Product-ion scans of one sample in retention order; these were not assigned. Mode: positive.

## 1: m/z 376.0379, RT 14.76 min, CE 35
strong (>30%): 307.9184

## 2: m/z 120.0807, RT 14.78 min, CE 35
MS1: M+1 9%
strong (>30%): 93.0276 94.1273 102.9859 104.0207
medium (5-30%): 91.0435

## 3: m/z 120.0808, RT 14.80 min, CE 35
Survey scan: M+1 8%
strong (>30%): 92.9788 103.0292 104.0867
weak (<5%): 74.0875 79.0242

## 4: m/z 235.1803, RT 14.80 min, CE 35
strong (>30%): 86.0267
medium (5-30%): 87.0456

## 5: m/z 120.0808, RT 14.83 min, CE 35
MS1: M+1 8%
strong (>30%): 93.0120 94.1212 104.0568
medium (5-30%): 60.0049 79.0698 91.1229 91.9994
weak (<5%): 87.9618

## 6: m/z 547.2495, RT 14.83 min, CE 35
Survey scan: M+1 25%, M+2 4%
strong (>30%): 220.1613 381.8976
medium (5-30%): 202.0993 304.3310 307.2319 333.3438 344.1017 385.0113 399.2003 417.0422 418.1681 458.4697 476.2802 485.5410 501.3635 502.6803 521.3059 531.4021 536.4131 537.1739
weak (<5%): 183.1546 219.2787

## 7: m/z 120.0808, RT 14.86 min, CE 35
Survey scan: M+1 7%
strong (>30%): 93.0325 93.9783 103.0972 104.0198
medium (5-30%): 60.0855 74.0965 78.8861 91.1193 102.1210
weak (<5%): 88.0578

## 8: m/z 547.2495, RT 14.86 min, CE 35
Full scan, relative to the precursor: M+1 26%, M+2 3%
strong (>30%): 220.0880 381.7125 431.6580 536.0391
medium (5-30%): 166.1702 202.2588 214.8857 314.9639 351.8748 390.8560 392.2632 445.9481 451.7201 460.3378 472.3816 487.4095 503.1218 507.4302 514.3232 520.2044 529.1088 532.6601

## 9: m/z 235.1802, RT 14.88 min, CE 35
strong (>30%): 86.0644
medium (5-30%): 87.1328

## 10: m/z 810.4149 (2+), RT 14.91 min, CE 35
strong (>30%): 679.8013 736.4451
medium (5-30%): 665.9709 680.4342 722.5234 727.7051 787.8071 793.1344 801.7505 1065.4749 1164.4708 1165.5450 1221.4584
weak (<5%): 308.1623 456.2153 788.5416 994.3791 1066.4590 1222.4663

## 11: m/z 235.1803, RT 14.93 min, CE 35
strong (>30%): 86.0392
medium (5-30%): 87.0718

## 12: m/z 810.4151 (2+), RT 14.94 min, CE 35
strong (>30%): 679.9271 736.4374
medium (5-30%): 665.9653 722.5165 788.0493 792.9163 994.3079 1065.4309 1164.4651 1165.5352 1221.4850
weak (<5%): 308.2149 727.4067 728.0316 780.4473 793.5490 801.3478 801.9631 1136.3828 1222.5240 1358.6233

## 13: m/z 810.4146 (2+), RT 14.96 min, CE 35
strong (>30%): 679.9410 736.4330
medium (5-30%): 666.0277 722.3840 787.9962 793.4506 801.6120 1065.3879 1164.4923 1165.4851 1221.5334
weak (<5%): 308.1418 722.9990 727.6198 792.7415 994.2526 1066.5114 1222.6095

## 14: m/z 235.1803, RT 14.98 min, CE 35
strong (>30%): 86.0310
medium (5-30%): 87.0858

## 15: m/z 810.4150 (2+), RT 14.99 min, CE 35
strong (>30%): 679.7568 736.5578
medium (5-30%): 666.0858 680.5113 722.6975 727.5774 737.5165 788.0523 793.1577 1065.4617 1164.5571 1165.5024 1221.5232 1222.5769
weak (<5%): 308.2459 788.9518 793.8778 994.4575 995.4165 1066.4554 1166.4725

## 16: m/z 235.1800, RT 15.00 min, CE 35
strong (>30%): 86.0616
medium (5-30%): 87.0564

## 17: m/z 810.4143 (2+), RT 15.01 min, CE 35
strong (>30%): 679.7836 680.5202 736.2717 737.0191 1164.4584
medium (5-30%): 308.1423 665.8751 666.4999 722.7131 728.0325 788.0326 788.8356 793.6589 994.3625 1065.3901 1066.3884 1165.4885 1166.5396 1221.4597 1222.5106
weak (<5%): 792.7495 1223.4963

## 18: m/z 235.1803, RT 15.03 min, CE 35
strong (>30%): 86.0498
medium (5-30%): 87.0895

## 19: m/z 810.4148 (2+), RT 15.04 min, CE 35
strong (>30%): 679.8731 736.7203
medium (5-30%): 666.0679 680.5351 722.6046 736.0803 788.0400 1065.5157 1164.4600 1165.4589 1221.5591 1222.5629
weak (<5%): 308.1923 666.9482 727.8006 788.9305 792.7276 793.4127 794.0230 994.3794 1066.4507 1166.4768

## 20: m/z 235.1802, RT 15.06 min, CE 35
strong (>30%): 86.0266
medium (5-30%): 87.0949

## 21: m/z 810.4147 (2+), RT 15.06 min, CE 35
strong (>30%): 679.7743 680.5418 736.2645 737.0206 1164.5186
medium (5-30%): 665.8454 666.5498 722.6166 727.6628 787.8417 788.5853 792.7264 793.5745 994.2802 1065.3656 1066.4250 1165.5245 1221.5247 1222.5292
weak (<5%): 308.1658 671.3177 995.5074

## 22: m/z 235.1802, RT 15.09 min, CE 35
strong (>30%): 86.0477
weak (<5%): 87.1345

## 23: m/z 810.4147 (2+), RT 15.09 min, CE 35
strong (>30%): 680.2520 736.3742 737.0491 1164.5177
medium (5-30%): 666.0661 666.9529 722.5596 723.5012 727.6903 788.1198 789.0776 793.2203 794.0659 994.3304 1065.4783 1066.4865 1165.5117 1166.5322 1221.5552 1222.5381
weak (<5%): 308.1755 679.4583

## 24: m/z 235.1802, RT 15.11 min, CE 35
strong (>30%): 86.0579
weak (<5%): 87.1115

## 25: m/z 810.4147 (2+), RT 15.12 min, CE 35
strong (>30%): 679.8458 680.5626 736.3409 737.0495
medium (5-30%): 665.9470 666.6161 722.4527 723.1658 727.6374 787.8702 788.5872 793.1856 994.3340 1065.4558 1066.4558 1164.5363 1165.5312 1221.4900 1222.5630
weak (<5%): 308.2423 794.0383 1166.5237

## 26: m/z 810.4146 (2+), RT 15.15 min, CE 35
strong (>30%): 736.5456
medium (5-30%): 666.0660 679.8398 680.4605 722.6181 737.4532 787.8027 788.6718 793.2416 994.4446 1065.3884 1164.4139 1165.4862 1221.5936
weak (<5%): 308.1869 666.9782 723.5104 728.0702 794.1487 1066.4144 1166.5269 1222.5142

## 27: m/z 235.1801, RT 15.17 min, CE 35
strong (>30%): 86.0506
medium (5-30%): 87.0631

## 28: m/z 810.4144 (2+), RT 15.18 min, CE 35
strong (>30%): 679.7794 680.5178 736.3691 737.0370 1164.5393
medium (5-30%): 665.8930 666.5345 722.5810 728.1027 787.7641 788.5048 793.1942 794.0706 994.3773 1065.4236 1066.4822 1165.5037 1221.5695 1222.5946
weak (<5%): 308.2842 723.4355 1166.5891

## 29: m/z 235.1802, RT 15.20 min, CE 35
strong (>30%): 86.0486
medium (5-30%): 87.0431

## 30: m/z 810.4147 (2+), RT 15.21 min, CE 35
strong (>30%): 680.5068 736.5556
medium (5-30%): 665.8179 666.5899 679.7932 722.5914 737.4684 787.7953 788.5301 1065.4657 1066.5035 1164.4385 1165.4640 1221.6085
weak (<5%): 308.2064 723.4258 727.3771 728.0565 793.1584 994.3650 1166.4944 1222.5098

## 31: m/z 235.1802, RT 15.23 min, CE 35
strong (>30%): 86.0106
medium (5-30%): 87.1084

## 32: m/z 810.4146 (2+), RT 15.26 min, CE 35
strong (>30%): 680.0089 736.3565 737.0732 1164.5034
medium (5-30%): 665.8769 666.5338 681.0144 722.6336 728.2070 787.9995 793.2095 794.0608 994.3218 1065.3381 1066.4551 1165.4854 1166.5466 1221.5559 1222.6254
weak (<5%): 308.1886 789.0094 995.3870

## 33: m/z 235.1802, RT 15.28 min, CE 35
strong (>30%): 86.0499
weak (<5%): 87.0553

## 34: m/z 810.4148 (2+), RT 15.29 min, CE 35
strong (>30%): 679.8815 736.5728
medium (5-30%): 665.8395 666.5616 680.5628 722.6187 727.6567 737.4144 787.8472 788.5667 793.1414 994.3721 1065.3767 1164.4521 1165.4846 1221.5262 1222.5020
weak (<5%): 308.1414 456.2062 794.0289 1066.4347 1166.5222

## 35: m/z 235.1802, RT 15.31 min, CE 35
strong (>30%): 86.0246
medium (5-30%): 87.0390

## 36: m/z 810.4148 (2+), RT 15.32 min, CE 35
strong (>30%): 679.8074 736.5759
medium (5-30%): 666.2313 680.5151 722.6151 737.4277 788.0599 793.5568 1065.5308 1164.4435 1165.4944 1221.5430 1222.5786
weak (<5%): 308.1914 456.1258 665.6148 728.1105 788.9510 994.3623 995.3333 1066.4796 1166.6102

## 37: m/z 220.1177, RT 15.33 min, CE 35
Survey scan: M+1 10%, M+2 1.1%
strong (>30%): 90.0359 184.0754 202.0729
medium (5-30%): 116.0103 175.0974 203.1310
weak (<5%): 71.9959 174.1427 185.1193

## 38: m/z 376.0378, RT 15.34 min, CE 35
strong (>30%): 307.9502
medium (5-30%): 309.0174

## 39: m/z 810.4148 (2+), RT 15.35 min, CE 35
strong (>30%): 679.7812 736.3976
medium (5-30%): 665.8687 680.4183 722.5249 787.9421 793.4675 994.4266 1065.4669 1164.5040 1165.5273 1221.5344
weak (<5%): 308.1983 456.2224 666.6185 727.6260 792.7957 801.3627 801.9954 1066.5508 1222.6118

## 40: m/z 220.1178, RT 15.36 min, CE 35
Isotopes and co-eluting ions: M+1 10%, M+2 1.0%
strong (>30%): 90.0218 184.0726 202.0670
medium (5-30%): 115.9786 174.0768 175.1195 203.0371
weak (<5%): 72.0013 185.0768

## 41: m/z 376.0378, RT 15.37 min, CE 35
strong (>30%): 307.9353
weak (<5%): 308.8990

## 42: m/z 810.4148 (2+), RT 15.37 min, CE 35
strong (>30%): 679.7006 680.4758 736.3041 737.0226 1164.4866
medium (5-30%): 308.1807 666.2119 722.6317 727.6979 788.0131 788.8819 793.1202 793.9344 994.4067 1065.3835 1066.4098 1165.5961 1221.4763 1222.5391
weak (<5%): 671.3306 728.5289 1166.5791

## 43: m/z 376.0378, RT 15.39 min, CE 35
strong (>30%): 307.8937
medium (5-30%): 308.9163

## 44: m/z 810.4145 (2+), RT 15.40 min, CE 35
strong (>30%): 680.0070 736.3646 737.0432
medium (5-30%): 666.0711 680.9282 722.6125 727.7033 787.8417 788.4780 793.2442 994.3898 1065.4739 1066.4421 1164.5020 1165.5210 1166.4067 1221.4530 1222.5613
weak (<5%): 308.2495 666.9693 737.8879 794.1092

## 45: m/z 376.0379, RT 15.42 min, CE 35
strong (>30%): 307.9306
weak (<5%): 308.9740

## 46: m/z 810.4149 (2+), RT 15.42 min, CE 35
strong (>30%): 679.8631 736.5501
medium (5-30%): 665.8370 666.5851 680.5397 722.2982 723.0436 737.4411 787.8030 788.5809 793.2043 1065.4160 1164.5005 1165.5521 1221.5322 1222.5317
weak (<5%): 456.1841 728.0718 794.0619 994.3547 1066.4785 1166.4888

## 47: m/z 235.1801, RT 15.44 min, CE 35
strong (>30%): 86.0464
medium (5-30%): 87.0893

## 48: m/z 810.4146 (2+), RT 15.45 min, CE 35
strong (>30%): 680.5222 736.5256
medium (5-30%): 665.8035 666.5153 679.8282 722.3438 723.0502 727.6362 737.4366 787.7833 788.5477 793.0827 1065.4573 1164.4855 1165.4543 1221.4419
weak (<5%): 308.2344 794.0596 994.3516 1066.4590 1166.4625 1222.5640

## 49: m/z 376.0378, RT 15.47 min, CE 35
strong (>30%): 307.9703
medium (5-30%): 309.0323

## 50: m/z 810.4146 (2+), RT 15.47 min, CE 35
strong (>30%): 679.7654 680.5400 736.2831 737.1283 1164.4562
medium (5-30%): 666.0804 666.9470 722.6572 727.6116 787.9965 788.9270 793.2676 994.3865 1065.4048 1066.4177 1165.5897 1166.5737 1221.5132 1222.4359
weak (<5%): 308.2759 728.3459 794.1546

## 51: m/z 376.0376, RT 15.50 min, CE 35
strong (>30%): 307.9476
weak (<5%): 309.0021

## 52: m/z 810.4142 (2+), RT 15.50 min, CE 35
strong (>30%): 736.6962
medium (5-30%): 666.0425 679.8801 680.5156 722.5975 787.7973 788.4090 793.5701 1065.3838 1164.4122 1165.4741 1221.5115 1222.4841
weak (<5%): 308.1889 456.2399 666.9536 723.4520 728.0726 735.9208 994.3987 1066.5007 1166.5469

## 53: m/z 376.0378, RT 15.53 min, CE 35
strong (>30%): 307.9431
medium (5-30%): 308.9043

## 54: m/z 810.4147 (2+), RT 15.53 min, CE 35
strong (>30%): 679.8364 680.5300 736.3488 737.0240
medium (5-30%): 666.0299 666.9407 722.5698 723.3666 727.5927 788.0783 793.2332 994.3896 1065.4031 1066.4596 1164.4481 1165.4706 1221.5166 1222.5839
weak (<5%): 308.2277 789.0027 794.1295 1166.5338

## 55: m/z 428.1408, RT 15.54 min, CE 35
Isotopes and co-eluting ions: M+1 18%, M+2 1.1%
strong (>30%): 152.0674
medium (5-30%): 135.0190

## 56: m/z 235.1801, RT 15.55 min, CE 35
strong (>30%): 86.0221
medium (5-30%): 87.0605

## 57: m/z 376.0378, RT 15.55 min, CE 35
strong (>30%): 307.9574
medium (5-30%): 309.0013

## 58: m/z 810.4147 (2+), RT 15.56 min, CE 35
strong (>30%): 679.8570 680.6064 736.3704 737.0543
medium (5-30%): 666.0157 722.6158 728.1285 787.9427 789.0386 792.8008 793.6253 994.3716 1065.4752 1164.4255 1165.5264 1221.5575 1222.4860
weak (<5%): 308.1905 666.8786 995.3736 1066.5455 1166.5077

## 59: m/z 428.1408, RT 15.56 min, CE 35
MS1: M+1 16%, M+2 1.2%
strong (>30%): 152.0404
medium (5-30%): 134.9688
weak (<5%): 153.0618

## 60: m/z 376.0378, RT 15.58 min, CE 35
strong (>30%): 307.9561
weak (<5%): 309.0020

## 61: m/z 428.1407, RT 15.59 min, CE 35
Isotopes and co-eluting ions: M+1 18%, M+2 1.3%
strong (>30%): 152.0327
medium (5-30%): 134.9840
weak (<5%): 153.0696

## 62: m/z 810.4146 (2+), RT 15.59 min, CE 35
strong (>30%): 736.5413
medium (5-30%): 666.0517 679.8274 680.5098 722.5934 737.4409 787.8025 788.4963 793.0792 1065.3575 1164.4650 1165.4949 1221.4799 1222.5284
weak (<5%): 308.2296 666.9106 723.4559 728.1327 794.0914 994.3283 1066.4873 1166.6010

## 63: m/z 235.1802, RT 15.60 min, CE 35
strong (>30%): 86.0402
weak (<5%): 87.0771

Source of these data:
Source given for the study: Cucurbita maxima
Mass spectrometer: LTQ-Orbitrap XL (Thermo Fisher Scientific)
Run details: organism: Cucurbita maxima; treatment: raw; tissue: fruit; isolate: KDRI2022_SE67_CM0001
Title: LC-MS analysis of boiled squash
Repository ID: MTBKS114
